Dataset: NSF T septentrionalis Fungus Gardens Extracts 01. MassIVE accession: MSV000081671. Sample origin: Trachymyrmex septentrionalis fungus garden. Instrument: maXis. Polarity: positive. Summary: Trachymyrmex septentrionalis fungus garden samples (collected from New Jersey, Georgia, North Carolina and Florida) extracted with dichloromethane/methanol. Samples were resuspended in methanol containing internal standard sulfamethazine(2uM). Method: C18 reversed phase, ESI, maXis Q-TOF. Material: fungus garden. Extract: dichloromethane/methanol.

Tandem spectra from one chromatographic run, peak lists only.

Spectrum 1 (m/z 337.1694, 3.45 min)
189.0467:3 / 207.0537:4 / 211.0504:4 / 217.0855:4 / 218.0953:3 / 221.0454:4 / 229.1066:7 / 233.0743:5
251.0819:3 / 253.0418:3 / 255.1089:3 / 262.1260:3 / 277.0992:13 / 278.9534:3 / 281.0844:5 / 290.9646:4
293.1453:5 / 306.1614:4 / 315.1563:36 / 315.6588:13 / 321.1226:4 / 335.1748:3 / 337.1686:100

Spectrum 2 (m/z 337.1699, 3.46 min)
174.0726:5 / 179.9990:4 / 196.0935:5 / 205.0881:6 / 217.1328:5 / 218.0983:9 / 227.1076:9 / 233.0682:6
240.1152:5 / 240.1358:4 / 243.1402:4 / 249.1143:5 / 255.0811:4 / 256.2596:10 / 260.0960:4 / 262.1231:7
270.1585:5 / 277.0946:16 / 294.1436:4 / 295.1009:4 / 301.0898:5 / 306.1451:6 / 315.1599:31 / 315.6563:8
321.1188:12 / 321.2162:5 / 335.1449:4 / 337.1693:100

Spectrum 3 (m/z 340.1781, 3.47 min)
223.0330:44 / 233.0892:30 / 239.9250:52 / 248.9633:30 / 251.1068:23 / 256.2697:100 / 257.2765:29 / 259.1092:34
262.1228:18 / 265.0907:54 / 273.1802:46 / 275.1865:67 / 276.9018:21 / 277.0924:64 / 282.1241:43 / 289.1048:23
291.1292:46 / 296.1642:35 / 303.0252:45 / 303.1401:29 / 323.2117:40 / 323.2718:26 / 328.8531:38 / 337.1642:26
338.1175:52

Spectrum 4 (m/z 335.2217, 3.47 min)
174.0718:67 / 196.0845:49 / 233.0674:100 / 235.0754:63 / 235.1134:42 / 236.8665:16 / 240.1178:71 / 261.1016:72
266.1607:32 / 302.1334:42 / 303.1328:35 / 304.1469:61 / 315.1497:47 / 316.1866:22 / 317.1231:65 / 317.7989:18
319.1836:49 / 321.1170:83

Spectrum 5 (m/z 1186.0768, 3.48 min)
218.9115:6 / 265.0699:100 / 266.0737:14 / 267.1144:7 / 309.2306:12 / 421.0871:6 / 512.8685:7 / 545.4724:9
554.3329:6 / 587.5061:7 / 666.1129:7 / 688.8910:9 / 770.9891:8 / 803.8442:8 / 812.0749:10 / 841.1537:6
841.6589:7 / 863.2818:6 / 867.9589:6 / 881.0746:7 / 913.6290:8 / 921.9937:6 / 929.1269:9 / 930.2847:6
933.9881:7 / 943.6838:7 / 943.9948:58 / 944.9889:18 / 946.0043:8 / 951.2070:8 / 968.4016:7 / 984.1349:7
1030.7233:7 / 1044.9180:6 / 1069.0897:6 / 1145.6565:7

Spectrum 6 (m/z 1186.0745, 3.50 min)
183.0936:9 / 250.0824:5 / 265.0691:100 / 266.0733:19 / 267.1143:9 / 268.1152:9 / 271.0740:8 / 282.9821:6
283.0894:15 / 403.1398:8 / 465.2477:5 / 504.2575:8 / 563.2098:8 / 569.2896:5 / 571.1854:8 / 620.1212:6
628.4965:7 / 709.1128:9 / 710.0892:5 / 766.5096:6 / 766.7751:5 / 781.5555:7 / 785.9275:9 / 812.2291:9
842.6899:7 / 869.7494:6 / 888.0480:5 / 922.0041:8 / 925.0779:7 / 943.9900:60 / 944.9889:18 / 979.0526:12
1023.9937:6 / 1030.7789:6 / 1058.8586:5 / 1120.1270:8

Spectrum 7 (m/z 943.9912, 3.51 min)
218.1118:4 / 233.0677:5 / 234.1154:5 / 235.1255:4 / 315.1835:5 / 315.9500:5 / 350.9531:7 / 356.1405:4
373.0777:6 / 424.4681:11 / 426.1430:4 / 451.5113:4 / 480.4908:7 / 506.1909:4 / 506.2347:4 / 589.2997:4
590.9382:4 / 630.5969:4 / 634.9952:5 / 652.3318:6 / 657.9575:5 / 678.2667:8 / 680.8407:4 / 707.5925:7
717.3969:4 / 722.3624:4 / 726.7829:4 / 728.6429:7 / 730.6884:5 / 736.1575:4 / 736.5524:6 / 792.1804:4
811.0449:4 / 824.6420:4 / 922.0008:4 / 943.9911:100

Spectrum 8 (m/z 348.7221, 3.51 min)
184.1162:92 / 199.0357:78 / 238.0857:86 / 242.9550:53 / 245.1486:100 / 265.1266:73 / 273.1591:73 / 274.1603:49
292.9982:62 / 305.1922:98 / 313.1930:34 / 314.1348:65 / 315.2101:27 / 328.0393:80 / 329.0244:68 / 332.1046:62
347.1399:49

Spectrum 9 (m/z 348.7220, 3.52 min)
181.0477:97 / 199.0819:49 / 203.0492:62 / 212.0794:58 / 230.0904:79 / 231.1820:87 / 243.9902:65 / 246.1462:61
259.0297:59 / 261.1287:59 / 264.1038:55 / 287.2044:51 / 294.1950:70 / 303.0013:55 / 304.1054:77 / 309.0433:100
320.0797:58 / 320.1278:50 / 325.1785:34 / 337.2395:59

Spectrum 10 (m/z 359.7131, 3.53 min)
196.0853:51 / 202.1063:45 / 203.1115:26 / 205.0914:26 / 216.1210:65 / 217.1389:19 / 218.1020:25 / 226.9791:23
229.0968:20 / 233.0777:36 / 240.1095:37 / 241.1173:19 / 243.9903:22 / 250.1455:21 / 262.1198:40 / 263.1224:18
277.0960:66 / 285.1043:26 / 317.1497:24 / 321.1113:35 / 321.1476:17 / 330.1060:17 / 331.1703:18 / 332.1690:18
337.1709:100 / 337.6768:45 / 347.1313:23 / 351.1102:22 / 358.1293:21

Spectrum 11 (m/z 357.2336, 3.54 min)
177.1176:9 / 189.0876:8 / 191.0717:29 / 192.0707:14 / 202.1401:11 / 203.1230:12 / 211.1495:10 / 212.9810:8
216.1228:100 / 217.1322:19 / 218.1023:20 / 225.1024:13 / 239.0208:9 / 242.1340:12 / 243.0987:8 / 245.0710:11
246.1355:13 / 250.1227:13 / 251.0941:10 / 251.1583:18 / 264.0139:10 / 278.1036:12 / 284.1339:15 / 295.1049:13
315.1531:18 / 317.0324:10 / 322.1307:13 / 337.1689:44 / 341.1825:7 / 341.2427:9 / 348.2071:11 / 355.0922:14
355.1674:9 / 357.2338:9

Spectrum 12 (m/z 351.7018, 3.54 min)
185.0589:58 / 187.0529:77 / 199.9660:88 / 204.0923:78 / 205.0928:73 / 220.0502:59 / 226.1614:63 / 233.1147:71
250.1698:67 / 251.0240:88 / 252.8921:54 / 270.2854:50 / 271.1174:29 / 275.1160:100 / 281.1408:61 / 284.8334:54
287.1419:66 / 291.1641:64 / 303.1140:54 / 311.9806:57 / 331.1718:70 / 332.7092:89 / 334.1264:64 / 338.1257:70
349.1611:51

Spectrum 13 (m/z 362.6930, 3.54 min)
193.0126:26 / 211.0277:35 / 219.1027:37 / 226.9085:37 / 227.1055:77 / 231.9986:41 / 235.1175:36 / 249.9807:52
253.0937:27 / 264.1536:55 / 285.0685:41 / 302.0701:51 / 305.1605:28 / 324.1984:36 / 325.2084:33 / 338.1731:42
344.2119:31 / 346.9786:23 / 347.1053:37 / 353.2533:46 / 355.0828:23 / 359.6868:73 / 360.1911:85 / 361.1739:62
362.6979:100

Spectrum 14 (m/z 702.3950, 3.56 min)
178.0680:11 / 220.0663:10 / 227.1342:8 / 280.9549:10 / 287.1461:8 / 290.9789:10 / 298.9720:9 / 300.1955:8
317.1996:8 / 340.8300:7 / 342.1268:10 / 360.9305:8 / 379.1917:8 / 384.2696:9 / 400.9415:10 / 403.1946:10
411.0338:10 / 426.0407:8 / 431.0177:12 / 434.0836:8 / 450.8336:9 / 460.1516:13 / 463.2001:10 / 473.0530:9
481.1690:10 / 484.5318:8 / 510.1466:13 / 518.8906:8 / 554.7192:15 / 561.1380:7 / 562.0823:11 / 565.1694:9
572.8478:8 / 576.5559:11 / 610.0305:8 / 702.3969:100

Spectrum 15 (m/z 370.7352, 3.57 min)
203.1718:42 / 205.1837:60 / 209.0128:99 / 211.1337:58 / 221.0150:56 / 221.1326:42 / 223.0567:100 / 231.1121:66
233.0531:79 / 240.1354:47 / 247.1524:50 / 267.0717:60 / 268.0647:40 / 274.9010:75 / 276.1004:30 / 292.1966:57
295.1049:89 / 298.8517:46 / 300.0291:56 / 303.1206:73 / 306.0495:91 / 315.0102:45 / 323.0927:61 / 323.1843:53
327.0634:60 / 341.2016:75 / 364.1220:55 / 365.2211:68 / 369.1773:35

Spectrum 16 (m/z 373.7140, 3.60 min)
189.1344:56 / 193.0883:27 / 205.1292:59 / 210.9945:65 / 243.1183:46 / 249.0415:35 / 251.1169:30 / 261.1133:89
267.1290:68 / 277.0667:53 / 287.1529:47 / 288.9380:46 / 303.0385:72 / 303.1836:58 / 313.8351:37 / 333.8442:56
336.1738:87 / 337.1163:66 / 341.1975:47 / 355.0834:67 / 356.2160:100 / 357.1272:35 / 371.1327:63 / 371.1971:86
372.0581:52

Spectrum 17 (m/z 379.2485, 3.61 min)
175.0708:27 / 177.1105:14 / 183.1457:100 / 189.0423:28 / 192.1046:20 / 205.1390:19 / 211.1376:22 / 217.1068:15
218.1208:20 / 233.0635:44 / 233.1015:22 / 240.1067:38 / 249.1207:30 / 267.1623:22 / 274.1049:23 / 274.9735:22
277.1016:18 / 281.0745:15 / 284.1312:19 / 292.1325:19 / 300.9951:34 / 314.0735:23 / 318.9943:13 / 321.1243:35
324.1360:17 / 331.1731:42 / 336.1104:16 / 341.0354:15 / 346.0598:19 / 359.1820:26 / 359.6867:27 / 360.6895:13
376.1940:17 / 377.1490:16 / 377.1744:18 / 377.2738:21

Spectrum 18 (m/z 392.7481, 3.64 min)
164.9838:41 / 177.1108:53 / 193.0893:43 / 199.0850:100 / 211.0560:37 / 253.9722:75 / 261.1327:57 / 263.1361:48
265.1391:54 / 270.1302:41 / 281.0630:58 / 285.0966:42 / 298.1293:41 / 309.0553:39 / 314.1093:76 / 317.1458:37
320.8018:59 / 322.1999:74 / 331.1263:46 / 347.1878:49 / 350.0736:36 / 352.1030:46 / 372.9943:36 / 375.2054:42
375.8503:52 / 376.1995:70 / 391.1675:54 / 391.2102:37

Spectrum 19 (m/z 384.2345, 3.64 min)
178.1187:5 / 183.1509:34 / 184.1490:15 / 185.0701:4 / 200.0962:7 / 204.0421:6 / 205.1307:100 / 219.0882:6
230.0615:7 / 239.1080:6 / 239.1452:8 / 244.0436:4 / 248.1078:5 / 273.1110:6 / 276.0680:4 / 281.9169:5
284.1047:5 / 304.1497:4 / 312.9575:5 / 321.0499:5 / 338.2375:5 / 341.1242:5 / 347.1664:6 / 364.2208:5
367.2326:14 / 382.1615:7

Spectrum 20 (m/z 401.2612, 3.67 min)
196.0837:50 / 207.0579:55 / 217.1039:47 / 220.0533:49 / 221.1356:51 / 240.1103:100 / 249.0275:30 / 251.0378:39
258.0837:33 / 261.0670:33 / 261.1323:58 / 262.1183:76 / 275.1372:34 / 277.1065:38 / 293.1495:51 / 299.1771:50
306.1541:40 / 309.0475:35 / 334.9108:32 / 340.1314:36 / 341.1172:53 / 347.1729:31 / 349.2025:43 / 353.1780:47
355.1325:33 / 365.1436:66 / 365.1775:33 / 365.9266:32 / 367.1729:54 / 372.1926:47 / 381.1980:72

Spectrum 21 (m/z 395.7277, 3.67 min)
191.1747:39 / 195.1231:51 / 204.9284:39 / 208.1078:97 / 221.1275:55 / 232.1223:57 / 249.0438:100 / 255.0704:57
261.1276:43 / 265.0824:43 / 268.1405:86 / 273.0738:53 / 290.1686:35 / 294.9556:69 / 300.9694:45 / 310.1431:86
315.1742:45 / 317.1074:69 / 327.1148:81 / 331.1899:76 / 340.0681:68 / 357.1320:42 / 359.2041:68 / 362.1435:97
375.2124:72 / 379.1014:58 / 379.1623:50 / 394.1906:43

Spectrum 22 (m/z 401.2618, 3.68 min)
183.0014:67 / 186.8471:94 / 195.1185:85 / 206.0914:65 / 206.1322:60 / 219.0631:58 / 226.0358:100 / 229.1602:54
240.1161:83 / 244.1617:67 / 253.1430:90 / 262.1300:87 / 269.0997:59 / 271.1505:60 / 284.1344:91 / 296.9890:62
302.1951:48 / 307.1771:70 / 317.1166:78 / 330.1805:83 / 331.1776:85 / 344.9367:51 / 349.1866:91 / 350.2483:66
351.2348:73 / 366.2001:92 / 367.1471:55 / 398.1823:81 / 399.1772:66

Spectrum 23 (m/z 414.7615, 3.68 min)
177.1172:81 / 195.0639:50 / 195.1281:57 / 197.1323:42 / 199.0932:48 / 218.0614:44 / 219.0292:47 / 231.1749:59
232.8126:52 / 233.1078:39 / 234.0797:53 / 246.1201:38 / 261.1316:43 / 296.8201:38 / 303.1190:47 / 311.1848:44
322.1481:35 / 322.1853:35 / 322.9872:40 / 328.0545:59 / 329.1115:50 / 329.1993:53 / 331.2175:47 / 339.2199:43
372.6925:100 / 381.1498:44 / 393.2088:78 / 395.0552:41 / 399.0926:35 / 401.0498:41 / 409.1589:37 / 412.1750:41

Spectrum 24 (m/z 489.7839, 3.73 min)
181.1290:14 / 184.1288:14 / 190.0933:10 / 195.1105:13 / 205.1035:10 / 223.1033:9 / 226.1157:28 / 229.1529:44
230.1616:32 / 280.1686:10 / 286.1521:10 / 299.2104:10 / 312.1304:11 / 326.1489:10 / 326.2051:94 / 327.2120:12
334.0567:18 / 335.1674:10 / 340.1638:100 / 341.1680:14 / 349.1221:9 / 349.1916:9 / 355.1256:10 / 357.1914:9
358.1309:14 / 364.9375:9 / 408.2194:14 / 409.2154:9 / 411.0132:12 / 425.2716:11 / 443.9004:12 / 453.2394:32
454.1338:9 / 454.2584:20 / 467.0101:10 / 481.1448:11

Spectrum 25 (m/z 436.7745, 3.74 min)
177.1110:100 / 178.1171:50 / 188.9326:55 / 210.1081:57 / 221.1354:45 / 222.1510:56 / 242.9622:49 / 243.1211:54
250.1096:49 / 250.1321:49 / 256.2284:56 / 283.1958:56 / 285.0166:59 / 295.1440:96 / 298.8976:55 / 316.0351:71
318.1515:43 / 335.1001:53 / 353.6555:45 / 356.1736:41 / 356.2185:41 / 377.1649:48 / 381.1048:41 / 419.2243:44
434.2032:40 / 435.1928:46 / 435.2149:46

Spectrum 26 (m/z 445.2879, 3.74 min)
177.1086:51 / 196.0855:37 / 215.0247:34 / 221.1366:69 / 230.0782:35 / 240.1109:55 / 243.1215:91 / 249.1116:35
277.1126:54 / 327.2100:29 / 334.9681:32 / 349.1732:42 / 375.1985:100 / 391.0398:33 / 393.2111:42 / 419.2302:29
425.2166:64 / 443.1961:33

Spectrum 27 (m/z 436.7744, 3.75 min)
177.1129:65 / 178.1111:29 / 195.1251:28 / 198.0853:29 / 221.1406:72 / 237.9312:30 / 260.0908:28 / 263.0854:29
266.9690:27 / 267.0905:31 / 283.1732:43 / 287.1442:27 / 294.1140:29 / 295.1508:40 / 305.1627:45 / 311.1221:35
325.6512:34 / 336.1391:41 / 341.1491:36 / 357.1347:32 / 364.8966:25 / 391.0925:25 / 391.1892:41 / 419.2265:100
435.2157:31 / 435.2469:30

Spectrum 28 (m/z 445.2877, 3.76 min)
177.1106:49 / 217.1086:24 / 218.0983:32 / 219.1345:26 / 221.1378:31 / 226.1234:27 / 240.1110:49 / 262.1252:62
265.1683:30 / 284.1378:73 / 304.8802:33 / 306.1424:30 / 309.1895:26 / 331.1689:33 / 335.1396:27 / 375.1927:29
389.0464:24 / 391.1993:38 / 409.1784:42 / 419.2343:50 / 425.2252:100 / 425.7214:60 / 426.2234:25 / 435.2237:39

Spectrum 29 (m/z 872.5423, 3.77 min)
177.1130:47 / 219.1220:31 / 221.1445:100 / 223.1513:32 / 239.1521:23 / 266.1643:31 / 267.1870:25 / 268.1827:22
305.1670:27 / 313.1067:31 / 327.2053:33 / 331.0572:31 / 353.2265:21 / 361.1594:20 / 391.1803:27 / 438.9685:19
452.1995:22 / 455.1187:20 / 479.4486:19 / 485.3039:31 / 538.1047:22 / 559.7885:23 / 580.5123:27 / 604.2101:19
679.8337:21 / 685.5083:35 / 739.9281:21 / 760.9366:23 / 829.9652:58 / 836.4749:19 / 854.2553:21 / 855.5139:40
856.5134:39 / 868.5323:22 / 870.3260:19 / 872.5402:26

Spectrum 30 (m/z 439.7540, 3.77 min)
177.1142:50 / 218.1070:50 / 221.1400:64 / 223.0912:50 / 230.0213:56 / 242.1408:54 / 243.1342:70 / 259.0845:49
260.9502:48 / 264.0908:48 / 280.9901:52 / 303.0816:65 / 305.1026:66 / 317.1870:68 / 331.2108:63 / 334.7209:63
351.6588:59 / 373.2630:51 / 375.2070:66 / 379.1642:50 / 391.1996:100 / 392.2167:58 / 393.2237:68 / 393.2885:58
407.0343:68 / 419.2270:82 / 438.2042:84

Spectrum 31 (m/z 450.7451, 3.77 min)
177.1108:3 / 199.0932:3 / 217.1329:3 / 222.0679:3 / 229.1290:2 / 243.1318:2 / 266.0256:3 / 291.1635:3
291.8687:3 / 322.0600:3 / 323.1825:3 / 329.1629:3 / 329.6604:3 / 345.2017:3 / 349.2220:3 / 355.6567:3
360.1875:3 / 370.2427:3 / 425.7198:5 / 447.7384:32 / 448.2339:5 / 449.2332:2 / 450.7440:100

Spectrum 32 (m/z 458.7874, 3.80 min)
177.1138:100 / 221.1386:69 / 239.1442:63 / 239.2213:52 / 243.1220:42 / 272.8759:39 / 284.0327:65 / 308.1184:47
311.2147:41 / 318.2016:40 / 319.2031:37 / 323.0816:45 / 325.1524:48 / 328.2083:46 / 331.1712:100 / 349.1845:71
368.7126:48 / 375.1867:77 / 377.1851:37 / 386.0533:47 / 391.2278:42 / 411.1402:40 / 411.2445:59 / 421.0136:38
437.2332:59 / 442.2854:46

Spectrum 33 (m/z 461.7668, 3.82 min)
237.0177:70 / 241.1039:72 / 259.0038:54 / 261.1322:78 / 263.1442:60 / 265.0317:55 / 285.1352:74 / 287.1411:62
293.1259:50 / 304.9426:54 / 327.2121:71 / 349.1903:100 / 355.1359:76 / 367.1967:53 / 375.2198:66 / 376.1958:52
383.0175:58 / 412.1279:55 / 418.6606:69 / 421.1524:56

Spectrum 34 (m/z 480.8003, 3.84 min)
180.1172:51 / 195.1198:54 / 210.1125:56 / 221.1378:82 / 232.1234:71 / 244.9223:52 / 268.0227:60 / 271.1393:49
275.0125:51 / 279.1033:55 / 297.1033:68 / 311.0901:61 / 323.0890:43 / 327.2025:51 / 331.1742:61 / 338.9115:47
343.1451:63 / 349.1908:100 / 350.8126:58 / 377.2084:55 / 378.0803:96 / 385.1805:55 / 424.0442:52 / 436.0202:52
450.2587:48

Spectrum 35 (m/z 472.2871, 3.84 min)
191.0065:26 / 219.1384:20 / 237.1294:16 / 257.1525:20 / 263.0952:21 / 268.0609:17 / 277.1565:21 / 278.1185:20
296.6761:27 / 308.9541:23 / 319.0056:28 / 359.0107:16 / 365.1581:23 / 375.1906:17 / 379.1674:17 / 404.0700:27
407.1693:16 / 419.2189:18 / 420.0667:38 / 420.2314:23 / 426.2495:23 / 439.2224:29 / 457.8788:17 / 469.2430:100
469.7591:60 / 470.2438:27

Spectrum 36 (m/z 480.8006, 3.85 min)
177.1068:40 / 177.1268:60 / 183.0938:40 / 219.1176:58 / 221.1384:95 / 238.0898:45 / 239.1105:42 / 263.1270:45
265.1692:47 / 303.1426:100 / 305.1590:62 / 331.1750:67 / 375.2052:92 / 391.1877:47 / 409.2323:37 / 415.1284:38
444.9132:36 / 461.2472:59 / 464.3323:38 / 479.2247:59 / 479.2679:41

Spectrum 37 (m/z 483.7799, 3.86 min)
166.0896:50 / 177.1112:100 / 185.1353:38 / 188.0993:33 / 197.1299:45 / 199.0958:67 / 210.1070:44 / 217.1056:41
221.0810:34 / 239.1451:47 / 253.0683:42 / 289.1625:36 / 305.1584:34 / 333.1866:31 / 335.1490:31 / 347.1695:30
373.0809:36 / 399.4073:31 / 419.2264:35 / 422.9093:31 / 479.2514:80

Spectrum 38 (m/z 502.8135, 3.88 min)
177.1121:100 / 214.1120:32 / 216.1212:25 / 221.1363:30 / 252.7976:29 / 265.1640:44 / 298.8922:26 / 309.1894:29
311.0506:40 / 337.0794:34 / 340.1541:31 / 341.1757:29 / 349.2042:39 / 353.8681:34 / 368.8898:32 / 374.2365:32
391.1854:46 / 404.0225:26 / 409.0608:29 / 409.6543:27 / 415.1443:28 / 419.2320:26 / 428.0338:33 / 435.2213:33
451.1301:32 / 469.7465:25 / 479.2438:30 / 500.1867:37

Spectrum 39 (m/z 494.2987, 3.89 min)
219.1185:61 / 222.1257:54 / 234.9884:43 / 241.0924:43 / 253.1543:42 / 275.0401:53 / 284.1474:38 / 287.8271:37
296.1007:36 / 299.0967:63 / 305.1317:35 / 330.9307:41 / 360.0627:38 / 365.1456:52 / 371.0409:57 / 379.2177:42
397.1100:53 / 435.2161:60 / 437.0042:40 / 479.0736:46 / 481.2271:36 / 491.2528:100 / 491.2775:82 / 491.7498:79
492.7585:39

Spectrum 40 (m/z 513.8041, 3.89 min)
177.1093:53 / 188.1033:45 / 221.1345:58 / 305.1576:48 / 306.1599:37 / 311.2062:33 / 327.1955:32 / 328.1635:39
349.1913:33 / 419.2200:37 / 435.2175:100 / 459.2934:35 / 463.2438:63 / 464.2559:31 / 480.2701:34 / 483.2312:34
